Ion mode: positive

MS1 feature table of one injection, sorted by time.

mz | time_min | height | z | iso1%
637.647 | 16.63 | 2.0e1 | - | -
512.517 | 16.63 | 1.5e1 | - | -
586.525 | 16.63 | 1.4e1 | - | -
722.743 | 16.63 | 1.4e1 | - | -
616.579 | 16.64 | 2.3e1 | - | -
429.246 | 16.64 | 2.1e1 | - | -
794.718 | 16.64 | 1.5e1 | - | -
714.679 | 16.64 | 1.5e1 | - | -
105.961 | 16.64 | 1.2e1 | - | -
185.114 | 16.64 | 5.1e0 | - | -
670.627 | 16.65 | 1.7e1 | - | -
170.096 | 16.65 | 1.7e1 | - | -
526.442 | 16.65 | 1.2e1 | - | -
149.938 | 16.65 | 1.1e1 | - | -
507.489 | 16.65 | 7.1e0 | - | -
548.512 | 16.66 | 2.2e1 | - | -
704.675 | 16.66 | 2.0e1 | - | -
143.967 | 16.66 | 1.7e1 | - | -
583.613 | 16.66 | 1.2e1 | - | -
182.966 | 16.66 | 5.8e0 | - | -
617.568 | 16.67 | 2.0e1 | - | -
136.025 | 16.67 | 1.2e1 | - | -
498.511 | 16.67 | 1.2e1 | - | -
661.629 | 16.68 | 1.5e1 | - | -
250.176 | 16.68 | 1.3e1 | - | -
825.715 | 16.68 | 1.0e1 | - | -
102.132 | 16.68 | 3.3e1 | - | -
406.336 | 16.69 | 1.9e1 | - | -
520.504 | 16.69 | 1.2e1 | - | -
580.585 | 16.70 | 3.4e1 | - | -
660.643 | 16.70 | 2.5e1 | - | -
589.551 | 16.70 | 2.3e1 | - | -
402.355 | 16.70 | 1.1e1 | - | -
585.496 | 16.70 | 9.1e0 | - | -
183.199 | 16.70 | 8.1e0 | - | -
182.195 | 16.71 | 2.8e1 | - | -
566.571 | 16.72 | 3.6e1 | - | -
538.533 | 16.72 | 3.0e1 | - | -
696.674 | 16.72 | 1.8e1 | - | -
693.680 | 16.72 | 1.2e1 | - | -
613.556 | 16.72 | 1.2e1 | - | -
452.413 | 16.72 | 1.1e1 | - | -
506.473 | 16.72 | 1.0e1 | - | -
695.630 | 16.72 | 9.1e0 | - | -
605.581 | 16.73 | 2.6e1 | - | -
643.608 | 16.73 | 1.9e1 | - | -
544.487 | 16.73 | 1.1e1 | - | -
507.476 | 16.73 | 1.0e1 | - | -
596.615 | 16.73 | 3.1e1 | - | -
634.629 | 16.73 | 3.0e1 | 1 | 62
576.542 | 16.73 | 2.3e1 | - | -
625.643 | 16.73 | 2.0e1 | - | -
570.491 | 16.73 | 1.6e1 | - | -
551.540 | 16.74 | 1.8e1 | - | -
468.462 | 16.74 | 6.1e0 | - | -
676.663 | 16.75 | 2.9e1 | - | -
602.567 | 16.75 | 2.8e1 | - | -
621.617 | 16.75 | 2.2e1 | - | -
690.706 | 16.75 | 2.0e1 | - | -
547.495 | 16.75 | 1.8e1 | - | -
184.986 | 16.75 | 1.5e1 | - | -
684.626 | 16.75 | 1.4e1 | - | -
147.934 | 16.75 | 1.1e1 | - | -
562.541 | 16.76 | 2.9e1 | - | -
600.562 | 16.76 | 1.7e1 | - | -
652.664 | 16.77 | 2.6e1 | - | -
666.672 | 16.77 | 2.4e1 | - | -
630.589 | 16.77 | 2.2e1 | - | -
607.579 | 16.77 | 1.8e1 | - | -
593.465 | 16.77 | 1.5e1 | - | -
149.934 | 16.77 | 1.2e1 | - | -
124.092 | 16.77 | 1.2e1 | - | -
453.774 | 16.77 | 5.1e0 | - | -
606.598 | 16.78 | 3.6e1 | - | -
392.300 | 16.78 | 3.4e1 | - | -
590.572 | 16.78 | 2.8e1 | - | -
546.505 | 16.78 | 2.1e1 | - | -
510.504 | 16.78 | 1.9e1 | - | -
703.674 | 16.78 | 1.2e1 | - | -
505.451 | 16.78 | 1.0e1 | - | -
715.683 | 16.78 | 8.1e0 | - | -
480.470 | 16.78 | 5.5e0 | - | -
338.347 | 16.79 | 3.8e1 | - | -
538.532 | 16.79 | 2.8e1 | - | -
554.574 | 16.79 | 2.0e1 | - | -
675.664 | 16.79 | 1.5e1 | - | -
627.570 | 16.79 | 1.3e1 | - | -
503.446 | 16.79 | 7.1e0 | - | -
622.619 | 16.79 | 3.7e1 | - | -
646.630 | 16.79 | 3.4e1 | - | -
182.198 | 16.79 | 2.6e1 | - | -
591.567 | 16.79 | 2.5e1 | - | -
615.548 | 16.79 | 2.0e1 | - | -
645.610 | 16.80 | 2.1e1 | - | -
651.663 | 16.80 | 1.9e1 | - | -
573.522 | 16.80 | 1.2e1 | - | -
105.960 | 16.80 | 1.1e1 | - | -
664.657 | 16.81 | 2.5e1 | - | -
586.533 | 16.81 | 2.3e1 | - | -
539.541 | 16.81 | 2.3e1 | - | -
666.680 | 16.81 | 2.3e1 | - | -
509.491 | 16.81 | 1.0e1 | - | -
634.640 | 16.82 | 3.2e1 | - | -
630.600 | 16.82 | 2.4e1 | - | -
551.527 | 16.82 | 2.2e1 | - | -
617.571 | 16.82 | 1.7e1 | - | -
265.964 | 16.82 | 1.2e1 | - | -
648.653 | 16.83 | 2.8e1 | - | -
642.599 | 16.83 | 1.7e1 | - | -
491.432 | 16.83 | 1.0e1 | - | -
315.188 | 16.83 | 1.0e1 | - | -
596.611 | 16.84 | 3.2e1 | - | -
548.522 | 16.84 | 2.6e1 | - | -
656.611 | 16.84 | 2.0e1 | - | -
572.549 | 16.84 | 1.4e1 | - | -
158.976 | 16.84 | 1.1e1 | - | -
634.626 | 16.84 | 3.4e1 | - | -
632.620 | 16.84 | 2.7e1 | - | -
171.147 | 16.84 | 1.7e1 | - | -
129.987 | 16.84 | 1.4e1 | - | -
800.706 | 16.84 | 1.3e1 | - | -
392.296 | 16.85 | 2.3e1 | - | -
537.516 | 16.85 | 1.4e1 | - | -
535.517 | 16.85 | 1.4e1 | - | -
636.631 | 16.86 | 3.2e1 | - | -
590.570 | 16.86 | 3.0e1 | - | -
534.501 | 16.86 | 2.1e1 | - | -
714.658 | 16.86 | 1.7e1 | - | -
520.495 | 16.86 | 1.5e1 | - | -
521.488 | 16.86 | 1.5e1 | - | -
655.585 | 16.86 | 1.3e1 | - | -
552.563 | 16.87 | 3.3e1 | - | -
562.532 | 16.87 | 2.7e1 | - | -
553.557 | 16.87 | 2.3e1 | - | -
103.962 | 16.87 | 2.0e1 | - | -
406.336 | 16.87 | 1.8e1 | - | -
541.562 | 16.87 | 1.0e1 | - | -
511.515 | 16.88 | 1.8e1 | - | -
512.525 | 16.88 | 1.7e1 | - | -
671.625 | 16.88 | 1.6e1 | - | -
523.496 | 16.88 | 1.5e1 | - | -
570.472 | 16.89 | 1.8e1 | - | -
226.961 | 16.89 | 1.3e1 | - | -
619.450 | 16.89 | 1.1e1 | - | -
464.429 | 16.89 | 8.1e0 | - | -
636.652 | 16.90 | 3.0e1 | - | -
576.552 | 16.90 | 2.7e1 | - | -
533.493 | 16.90 | 1.2e1 | - | -
499.505 | 16.90 | 4.7e0 | - | -
595.600 | 16.90 | 3.4e1 | - | -
664.654 | 16.90 | 3.0e1 | - | -
645.616 | 16.90 | 2.6e1 | - | -
690.660 | 16.90 | 2.3e1 | - | -
594.596 | 16.91 | 3.8e1 | - | -
578.567 | 16.91 | 3.8e1 | - | -
650.653 | 16.91 | 3.5e1 | - | -
536.522 | 16.91 | 2.2e1 | - | -
414.267 | 16.91 | 2.1e1 | - | -
644.618 | 16.91 | 2.1e1 | - | -
586.558 | 16.91 | 1.9e1 | - | -
657.605 | 16.91 | 1.8e1 | - | -
715.659 | 16.91 | 1.5e1 | - | -
662.652 | 16.92 | 3.1e1 | - | -
535.508 | 16.92 | 1.8e1 | - | -
626.561 | 16.92 | 1.2e1 | - | -
750.698 | 16.92 | 1.1e1 | - | -
703.718 | 16.92 | 1.1e1 | - | -
736.728 | 16.92 | 1.1e1 | - | -
526.435 | 16.92 | 9.1e0 | - | -
146.986 | 16.93 | 3.2e1 | - | -
273.176 | 16.93 | 2.8e1 | - | -
632.597 | 16.93 | 2.8e1 | - | -
538.536 | 16.93 | 2.6e1 | - | -
602.569 | 16.93 | 2.4e1 | - | -
574.550 | 16.93 | 2.0e1 | - | -
571.488 | 16.93 | 1.2e1 | - | -
712.663 | 16.93 | 1.0e1 | - | -
604.586 | 16.94 | 3.4e1 | - | -
610.637 | 16.94 | 2.9e1 | - | -
619.585 | 16.94 | 2.5e1 | - | -
510.514 | 16.94 | 1.5e1 | - | -
331.211 | 16.94 | 8.1e0 | - | -
171.159 | 16.94 | 8.1e0 | - | -
149.934 | 16.94 | 7.8e0 | - | -
625.667 | 16.94 | 7.2e0 | - | -
606.603 | 16.95 | 3.6e1 | - | -
609.608 | 16.95 | 2.9e1 | - | -
624.648 | 16.95 | 2.8e1 | - | -
414.280 | 16.95 | 2.0e1 | - | -
615.559 | 16.95 | 1.8e1 | - | -
679.678 | 16.95 | 1.7e1 | - | -
545.486 | 16.95 | 1.2e1 | - | -
105.960 | 16.95 | 1.0e1 | - | -
577.555 | 16.95 | 2.0e1 | - | -
526.533 | 16.95 | 1.9e1 | - | -
494.490 | 16.95 | 1.1e1 | - | -
751.502 | 16.95 | 7.1e0 | - | -
629.589 | 16.96 | 1.5e1 | - | -
301.148 | 16.97 | 1.2e1 | - | -
552.552 | 16.98 | 2.8e1 | - | -
